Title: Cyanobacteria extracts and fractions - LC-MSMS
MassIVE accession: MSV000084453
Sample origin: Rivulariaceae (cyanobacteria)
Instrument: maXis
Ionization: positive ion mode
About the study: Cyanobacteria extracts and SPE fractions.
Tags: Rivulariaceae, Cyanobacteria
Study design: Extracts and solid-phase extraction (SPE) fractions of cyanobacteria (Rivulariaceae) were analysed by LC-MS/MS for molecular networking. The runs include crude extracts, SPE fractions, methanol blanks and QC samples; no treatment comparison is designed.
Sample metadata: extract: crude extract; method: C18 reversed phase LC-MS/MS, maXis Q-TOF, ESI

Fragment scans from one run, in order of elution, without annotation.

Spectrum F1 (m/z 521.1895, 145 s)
strong (>30%): 130.062 158.060 170.077 227.986 229.984 268.116
medium (5-30%): 167.061 215.101 220.118 224.085 243.099 259.117 269.118 298.144 378.695 379.195 407.188 425.197

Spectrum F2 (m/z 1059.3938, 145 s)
strong (>30%): 215.101 243.098 425.198 498.100 500.097 1041.384
medium (5-30%): 227.987 229.985 244.101 259.116 268.116 407.187 499.102 501.101 884.306 1039.384 1040.390 1042.382

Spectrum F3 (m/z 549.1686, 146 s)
strong (>30%): 227.987 229.984 549.168
medium (5-30%): 158.060 228.989 326.116 340.118 348.131 362.129 371.134 386.030 388.027 487.154 526.151 527.159 539.164 540.165 540.667

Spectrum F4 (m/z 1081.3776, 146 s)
strong (>30%): 1079.379 1081.374
medium (5-30%): 622.026
weak (<5%): 243.097 308.155 386.198 841.463 985.521 1037.355 1061.368 1063.377 1077.280

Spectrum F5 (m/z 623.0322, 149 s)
strong (>30%): 477.986 540.004 623.032
medium (5-30%): 289.932 331.944 351.951 393.963 413.971 415.967 455.982 457.979 475.991 541.006 558.015
weak (<5%): 269.925 291.928 353.948 478.985

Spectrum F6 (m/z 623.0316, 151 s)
strong (>30%): 540.003 623.032
medium (5-30%): 331.944 351.952 393.964 413.971 415.967 455.983 475.989 477.986 541.008 558.016
weak (<5%): 289.931 457.981 478.981

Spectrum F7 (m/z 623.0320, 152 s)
strong (>30%): 540.004 623.032
medium (5-30%): 289.931 331.944 351.952 393.964 413.971 415.967 455.983 475.989 477.986 541.006 558.015
weak (<5%): 269.924 353.948 457.978

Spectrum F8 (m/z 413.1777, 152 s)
strong (>30%): 413.178
medium (5-30%): 248.090
weak (<5%): 133.078 145.079 150.068 170.037 172.098 188.052 221.036 249.093 261.037 292.088 295.181 297.363 355.173 364.153 395.164 411.358

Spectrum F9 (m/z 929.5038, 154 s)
strong (>30%): 209.112 386.201
medium (5-30%): 150.070 181.115 268.117 295.154 387.204 409.201 469.240 703.368 770.411 911.492 912.496
weak (<5%): 153.118 210.114 243.120 292.155 391.190

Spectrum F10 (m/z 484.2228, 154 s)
strong (>30%): 150.069 274.131 484.222
medium (5-30%): 151.073 230.139 275.135 289.107 301.124 323.139 337.139 421.138 425.682 434.684 462.212 462.710 475.216 475.718 477.173

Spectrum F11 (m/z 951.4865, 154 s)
strong (>30%): 951.486
medium (5-30%): 484.223 484.724
weak (<5%): 475.218 485.224 493.227 626.316 907.457 908.461 933.475 934.478

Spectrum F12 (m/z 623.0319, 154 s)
strong (>30%): 540.004 623.031
medium (5-30%): 331.945 351.951 393.964 413.971 415.968 455.983 475.991 477.986 541.006 558.016
weak (<5%): 289.931 457.978

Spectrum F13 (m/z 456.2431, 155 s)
strong (>30%): 114.065 136.089 142.064 150.070 268.117
medium (5-30%): 151.073 167.060 181.115 209.113 224.086 243.123 250.106 269.118 295.155 339.703 353.702 391.191 409.200

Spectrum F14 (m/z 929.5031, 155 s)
strong (>30%): 209.112 386.201
medium (5-30%): 150.070 181.115 210.114 243.119 268.117 292.156 295.154 387.203 409.202 469.241 703.366 770.411 911.494 912.495
weak (<5%): 388.208 391.191

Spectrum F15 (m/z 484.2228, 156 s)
strong (>30%): 150.069 274.131 482.324 484.222
medium (5-30%): 151.074 267.096 275.131 289.098 314.134 323.140 337.138 346.138 421.134 425.681 462.206 475.217 475.718 477.175

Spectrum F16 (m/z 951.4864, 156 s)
strong (>30%): 951.487
weak (<5%): 380.438 386.203 420.184 480.187 484.227 485.224 524.746 604.058 622.022 623.030 644.013 692.638 907.467

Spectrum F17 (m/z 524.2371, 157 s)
strong (>30%): 150.069 524.236
medium (5-30%): 308.117 309.120 341.140 386.159 443.683 444.182 465.694 479.189 493.211 502.221 502.727 515.231 515.735 517.205
weak (<5%): 290.116 466.197

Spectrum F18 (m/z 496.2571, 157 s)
strong (>30%): 130.062 150.069 158.061 170.076
medium (5-30%): 151.073 185.073 215.101 226.141 243.099 254.136 295.155 298.165 324.145 328.191 342.156 384.710 385.217 468.254

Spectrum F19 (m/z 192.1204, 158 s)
strong (>30%): 91.025 119.024
medium (5-30%): 109.039 118.038 120.027 192.118
weak (<5%): 92.028 100.047 105.043

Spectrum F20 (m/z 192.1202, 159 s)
strong (>30%): 91.026 119.024
medium (5-30%): 107.023 109.039 118.040 192.120
weak (<5%): 65.007 72.015 92.029 120.029 145.081

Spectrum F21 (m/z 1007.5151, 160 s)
strong (>30%): 243.098 420.186
medium (5-30%): 150.070 186.094 187.104 215.102 244.101 268.117 287.147 295.154 326.141 421.190 453.231 503.226 804.394 989.503 990.507 991.518

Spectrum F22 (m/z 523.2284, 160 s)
strong (>30%): 150.070 308.118 523.229
medium (5-30%): 151.074 158.097 309.119 362.149 376.141 392.116 442.670 449.143 464.690 465.190 487.154 501.216 501.712 514.224 514.728

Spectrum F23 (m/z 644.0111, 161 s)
strong (>30%): 229.984 388.032 591.714 592.217 592.716 593.724 594.225 594.722 595.225 601.221 602.725 603.726
medium (5-30%): 188.112 595.728 600.721 603.233 604.229 644.007

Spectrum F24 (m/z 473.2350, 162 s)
strong (>30%): 142.064 150.070 170.077 268.116
medium (5-30%): 114.066 151.073 167.061 215.101 224.087 243.099 250.106 295.155 298.144 356.697 361.689 370.695 391.191 409.201

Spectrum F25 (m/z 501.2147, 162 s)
strong (>30%): 150.070 308.117 501.215
medium (5-30%): 151.073 309.120 318.118 340.133 363.136 420.659 421.142 442.674 443.175 451.680 477.173 479.201 479.704 492.209 492.714

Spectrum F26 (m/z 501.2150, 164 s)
strong (>30%): 150.069 308.117 501.215
medium (5-30%): 151.073 267.093 309.121 340.131 354.132 363.136 420.666 421.144 442.676 443.176 470.200 477.176 479.200 492.209 492.711

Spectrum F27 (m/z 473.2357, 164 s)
strong (>30%): 142.064 150.070 170.077 268.117
medium (5-30%): 114.066 151.071 167.061 171.080 187.105 215.102 224.087 269.120 295.156 298.144 356.698 371.198 391.190 409.201

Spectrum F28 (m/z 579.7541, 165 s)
strong (>30%): 500.206 500.709
medium (5-30%): 150.070 308.119 441.666 442.167 491.200 501.210 579.755
weak (<5%): 151.073 309.122 339.125 362.128 393.140 412.662 450.674 491.702 501.711

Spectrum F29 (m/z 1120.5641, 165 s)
strong (>30%): 243.099 420.186 1102.554 1103.555
medium (5-30%): 150.069 187.104 215.103 215.119 295.154 326.139 391.192 400.202 409.199 421.189 503.225 566.280 860.442 1104.560

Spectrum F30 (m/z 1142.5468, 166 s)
strong (>30%): 1142.546
medium (5-30%): 983.455 984.459
weak (<5%): 215.101 243.068 243.100 420.180 500.207 579.757 580.265 589.270 660.296 965.445 985.461 986.484 1124.533 1126.534 1131.632

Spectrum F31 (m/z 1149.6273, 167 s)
strong (>30%): 420.186 1131.617 1132.619
medium (5-30%): 150.070 215.103 243.099 244.102 308.149 421.189 422.189 889.505 972.529 973.529 1133.626 1134.635 1149.627
weak (<5%): 120.056 425.240

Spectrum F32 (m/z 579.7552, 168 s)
strong (>30%): 150.070 492.209 492.710 579.753
medium (5-30%): 151.071 308.119 393.136 433.666 442.676 483.205 483.706 493.212 494.208 500.206 500.714 501.212
weak (<5%): 331.131 493.713

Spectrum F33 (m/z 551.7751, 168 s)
strong (>30%): 114.066 119.024 142.064 150.070 170.077 215.102 407.186 549.903
medium (5-30%): 91.026 130.062 167.062 213.107 231.117 250.105 295.154 391.192 400.203 425.200

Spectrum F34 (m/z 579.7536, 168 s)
strong (>30%): 492.210 492.711
medium (5-30%): 150.070 308.117 433.668 434.172 483.205 483.706 493.211 493.713 579.754
weak (<5%): 271.095 331.128 345.125 354.131 393.148 442.675 494.205

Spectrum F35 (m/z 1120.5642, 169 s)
strong (>30%): 243.099 420.186 421.189 1102.552 1103.555
medium (5-30%): 150.069 215.102 231.119 244.101 308.150 326.143 400.202 407.187 425.198 503.226 566.281 860.440 1104.558

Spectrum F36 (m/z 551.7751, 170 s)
strong (>30%): 91.026 119.024 142.064 150.070 549.904
medium (5-30%): 114.066 158.060 170.077 215.102 231.118 372.781 374.781 391.190 407.187 430.850 432.851 490.827 492.828

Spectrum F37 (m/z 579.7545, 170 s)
strong (>30%): 150.069 492.210 492.711
medium (5-30%): 308.118 331.128 433.666 483.204 493.212 579.756
weak (<5%): 151.071 354.133 393.143 434.171 442.672 483.707 493.713 494.212 501.212

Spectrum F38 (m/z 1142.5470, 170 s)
strong (>30%): 1142.546
medium (5-30%): 580.008 967.462 968.463
weak (<5%): 243.096 244.102 420.189 425.201 492.204 579.017 579.751 581.008 969.477 1022.304 1023.291 1121.279 1123.299 1125.533

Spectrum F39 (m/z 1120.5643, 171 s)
strong (>30%): 243.098 420.187 1102.555
medium (5-30%): 120.055 150.070 215.103 231.120 244.102 326.142 400.202 407.191 421.189 425.200 503.224 566.283 860.443 1103.560 1104.561

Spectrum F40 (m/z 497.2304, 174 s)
strong (>30%): 150.069 274.131 497.231
medium (5-30%): 140.084 151.073 168.082 275.136 293.109 302.116 336.149 350.148 359.151 438.690 439.191 475.215 475.716 488.227 488.727

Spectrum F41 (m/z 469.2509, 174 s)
strong (>30%): 136.089 140.084 150.070 168.082 268.116
medium (5-30%): 70.034 141.087 181.114 186.131 224.088 264.158 269.136 295.154 352.713 357.703 358.207 417.208 435.220

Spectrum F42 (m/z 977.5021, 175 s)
strong (>30%): 977.502
weak (<5%): 353.046 354.054 497.232 497.734 498.233 860.416 933.477 934.479 959.489 960.493

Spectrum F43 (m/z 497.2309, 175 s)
strong (>30%): 150.070 274.131 497.230
medium (5-30%): 140.084 168.082 275.136 336.150 350.146 359.153 359.654 438.690 439.193 447.148 447.695 475.220 475.720 488.226 488.727

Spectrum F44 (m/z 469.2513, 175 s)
strong (>30%): 136.089 140.084 150.070 168.081 268.116
medium (5-30%): 70.035 140.047 151.072 181.115 224.087 264.157 269.137 295.153 343.710 357.706 366.708 417.207 435.218

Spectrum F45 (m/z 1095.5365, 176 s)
strong (>30%): 382.191 386.201 400.200 513.288 1015.582 1016.580
medium (5-30%): 150.070 209.113 216.107 274.127 383.191 387.202 499.284 514.293 616.364 699.410 800.457 1017.588

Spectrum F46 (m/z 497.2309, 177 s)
strong (>30%): 150.069 274.131 497.231
medium (5-30%): 140.084 142.064 151.074 215.101 275.136 280.104 295.149 302.115 308.123 336.151 359.152 438.691 447.147 488.227 488.726

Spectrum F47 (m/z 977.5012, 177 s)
strong (>30%): 977.503
medium (5-30%): 150.070 308.149 326.163 353.048 420.190
weak (<5%): 140.081 215.101 243.099 304.146 355.187 357.170 421.183 439.247 497.227 622.023 644.015 960.490

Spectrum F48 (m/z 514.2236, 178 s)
strong (>30%): 150.070 308.118 514.223
medium (5-30%): 140.083 151.073 168.081 309.121 353.140 367.143 376.144 433.670 455.685 456.185 464.688 492.211 503.193 505.218 505.718

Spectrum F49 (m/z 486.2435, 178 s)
strong (>30%): 140.084 150.070 168.082 170.077 268.117
medium (5-30%): 70.034 141.087 151.074 167.061 215.101 220.117 224.087 269.133 295.155 298.144 374.697 417.208 435.217

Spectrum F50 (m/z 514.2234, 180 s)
strong (>30%): 150.070 308.118 514.223
medium (5-30%): 140.084 151.073 168.082 309.119 353.141 367.139 376.146 433.670 455.683 456.185 492.213 492.712 503.188 505.218 505.719

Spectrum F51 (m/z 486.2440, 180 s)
strong (>30%): 140.084 150.070 168.082 170.077 268.116
medium (5-30%): 70.034 120.056 151.073 215.101 220.117 224.087 269.135 295.155 298.144 374.697 383.702 417.208 435.219

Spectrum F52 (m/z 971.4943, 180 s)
strong (>30%): 243.098 420.186 421.189
medium (5-30%): 120.056 140.085 150.069 168.082 187.105 215.101 244.101 269.138 295.153 326.140 417.207 435.217 436.223 503.224 971.491

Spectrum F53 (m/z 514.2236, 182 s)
strong (>30%): 150.070 308.119 514.223
medium (5-30%): 140.086 151.074 198.051 199.090 200.048 200.146 309.121 344.137 353.140 367.138 455.680 488.763 492.209 505.218 505.716

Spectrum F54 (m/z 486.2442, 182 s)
strong (>30%): 140.084 150.070 168.082 170.077 268.114
medium (5-30%): 70.034 124.061 171.080 215.101 224.087 269.137 270.144 281.092 295.153 348.680 374.698 417.207 435.224

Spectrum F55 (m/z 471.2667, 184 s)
strong (>30%): 136.089 142.063 150.070 181.114 308.150
medium (5-30%): 114.065 167.064 185.073 209.111 226.140 254.135 295.154 298.167 326.161 354.727 355.229 359.720 368.725

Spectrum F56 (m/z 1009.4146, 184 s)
strong (>30%): 181.115 209.111 409.202 464.114 466.112
medium (5-30%): 227.986 229.984 243.120 268.116 292.155 373.069 391.191 465.117 467.114 989.405 990.407 991.402 992.404

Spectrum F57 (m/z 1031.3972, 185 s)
strong (>30%): 1029.398 1031.396
weak (<5%): 524.180 524.681 985.366 1011.395

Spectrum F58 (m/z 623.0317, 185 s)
strong (>30%): 540.004 623.032
medium (5-30%): 331.944 393.964 413.971 415.967 455.983 475.990 477.986 541.006 558.016
weak (<5%): 289.931 351.951 395.960 457.980

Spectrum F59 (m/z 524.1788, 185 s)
strong (>30%): 227.986 229.985 346.141 352.045 354.046 515.186 524.176
medium (5-30%): 150.069 280.104 314.133 323.138 337.138 477.173 501.166 514.174 514.672 516.177 516.242

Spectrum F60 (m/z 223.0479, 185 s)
strong (>30%): 190.983 207.015 208.995
medium (5-30%): 169.014 191.984 208.018 209.996 210.993
weak (<5%): 91.029 149.021 151.003 164.964 189.002 192.976 194.977 196.959 212.991 214.967
